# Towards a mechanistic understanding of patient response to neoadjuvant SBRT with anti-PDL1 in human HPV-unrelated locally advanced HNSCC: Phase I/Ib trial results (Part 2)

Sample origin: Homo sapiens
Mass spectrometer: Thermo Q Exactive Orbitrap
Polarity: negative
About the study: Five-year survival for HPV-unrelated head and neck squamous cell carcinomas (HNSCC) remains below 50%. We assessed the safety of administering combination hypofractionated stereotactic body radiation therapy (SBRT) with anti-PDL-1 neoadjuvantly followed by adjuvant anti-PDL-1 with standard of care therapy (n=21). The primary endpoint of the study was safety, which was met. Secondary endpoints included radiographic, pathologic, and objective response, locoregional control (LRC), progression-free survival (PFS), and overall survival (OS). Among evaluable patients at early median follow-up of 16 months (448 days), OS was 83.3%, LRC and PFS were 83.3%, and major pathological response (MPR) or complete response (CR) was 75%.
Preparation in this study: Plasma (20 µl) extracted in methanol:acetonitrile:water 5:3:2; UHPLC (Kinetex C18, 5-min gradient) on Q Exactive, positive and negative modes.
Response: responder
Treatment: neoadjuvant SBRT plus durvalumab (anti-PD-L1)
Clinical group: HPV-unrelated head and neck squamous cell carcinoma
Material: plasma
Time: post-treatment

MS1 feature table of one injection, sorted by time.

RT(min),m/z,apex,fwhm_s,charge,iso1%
0.40,134.972,3.2e3,4,-,-
0.41,106.016,6.1e3,12,-,-
0.42,137.023,9.7e3,11,-,-
0.42,127.872,6.3e3,22,-,-
0.42,96.027,4.5e3,9,-,-
0.42,157.930,4.3e3,3,-,-
0.43,148.938,6.0e3,26,-,-
0.43,95.979,4.6e3,7,-,-
0.43,110.974,4.6e3,8,-,-
0.44,311.862,4.1e3,3,-,-
0.45,153.066,5.5e3,8,-,-
0.45,130.050,5.3e3,9,-,-
0.45,112.050,5.1e3,8,-,-
0.45,145.024,5.0e3,6,-,-
0.45,162.954,4.6e3,5,-,-
0.45,199.170,4.2e3,7,-,-
0.45,167.056,4.1e3,7,-,-
0.45,88.039,3.9e3,5,-,-
0.45,165.931,3.6e3,4,-,-
0.45,66.016,3.6e3,5,-,-
0.46,91.029,1.1e5,7,-,-
0.46,212.849,7.2e3,17,-,-
0.46,86.006,6.6e3,7,-,-
0.46,141.066,5.4e3,5,-,-
0.46,97.028,5.2e3,9,-,-
0.46,196.905,4.2e3,4,-,-
0.46,171.040,3.8e3,2,-,-
0.47,256.822,8.2e3,30,-,-
0.47,171.001,7.1e3,17,-,-
0.47,161.011,6.5e3,19,-,-
0.47,210.848,6.0e3,6,-,-
0.47,234.872,5.8e3,20,-,-
0.47,176.858,5.6e3,15,-,-
0.47,209.849,5.5e3,7,-,-
0.47,101.974,5.4e3,5,-,-
0.47,153.913,5.3e3,6,-,-
0.47,304.914,5.3e3,4,-,-
0.47,119.946,5.1e3,11,-,-
0.47,144.029,4.7e3,4,-,-
0.47,177.077,4.4e3,4,-,-
0.47,105.029,4.4e3,8,-,-
0.47,126.864,3.8e3,4,-,-
0.49,100.014,5.9e3,12,-,-
0.49,146.965,5.6e3,8,-,-
0.49,200.965,4.6e3,7,-,-
0.49,322.887,4.5e3,19,-,-
0.49,173.056,4.1e3,4,-,-
0.49,232.921,6.6e3,24,-,-
0.49,220.960,6.2e3,24,-,-
0.49,167.045,5.6e3,4,-,-
0.49,121.941,5.4e3,20,-,-
0.49,158.126,4.5e3,6,-,-
0.50,256.236,6.7e3,20,-,-
0.50,123.007,5.7e3,7,-,-
0.50,196.921,5.6e3,22,-,-
0.50,187.928,4.2e3,6,-,-
0.51,125.023,5.0e3,4,-,-
0.51,137.054,4.9e3,5,-,-
0.51,68.994,4.6e3,5,-,-
0.51,92.963,4.2e3,5,-,-
0.51,166.899,4.0e3,5,-,-
0.52,227.916,5.6e3,8,-,-
0.55,460.924,7.3e4,3,1,9
0.55,463.922,3.1e4,2,-,-
0.55,314.926,4.6e4,2,-,-
0.55,106.927,2.6e4,1,-,-
0.55,92.928,2.0e4,8,-,-
0.55,89.924,1.4e4,4,-,-
0.56,294.993,1.1e5,2,-,-
0.56,460.948,5.1e4,1,-,-
0.56,231.457,1.4e5,4,-,-
0.56,258.994,4.7e4,1,-,-
0.56,320.062,4.3e4,2,-,-
0.57,218.015,1.5e5,2,-,-
0.57,303.952,1.5e5,3,-,-
0.57,408.008,1.3e5,2,-,-
0.57,880.936,1.0e5,2,-,-
0.57,650.973,7.2e4,2,-,-
0.57,688.909,4.2e4,2,-,-
0.57,217.016,1.6e5,3,-,-
0.57,437.967,1.3e5,3,-,-
0.57,229.453,1.1e5,2,-,-
0.58,289.936,1.8e5,3,-,-
0.58,652.974,1.0e5,2,-,-
0.58,102.932,4.6e4,2,-,-
0.59,175.952,1.2e5,2,-,-
0.59,116.948,1.1e5,5,-,-
0.59,508.925,1.0e5,1,-,-
0.59,507.926,7.7e4,2,-,-
0.59,685.907,6.6e4,2,-,-
0.59,636.986,5.8e4,2,-,-
0.59,878.937,1.1e5,2,-,-
0.59,683.904,1.1e5,2,-,-
0.59,103.919,9.7e4,2,-,-
0.60,680.895,1.9e5,2,-,-
0.60,626.996,1.7e5,2,-,-
0.60,168.910,1.6e5,2,-,-
0.60,156.958,1.6e5,2,-,-
0.60,442.873,1.6e5,1,-,-
0.60,352.997,1.5e5,1,-,-
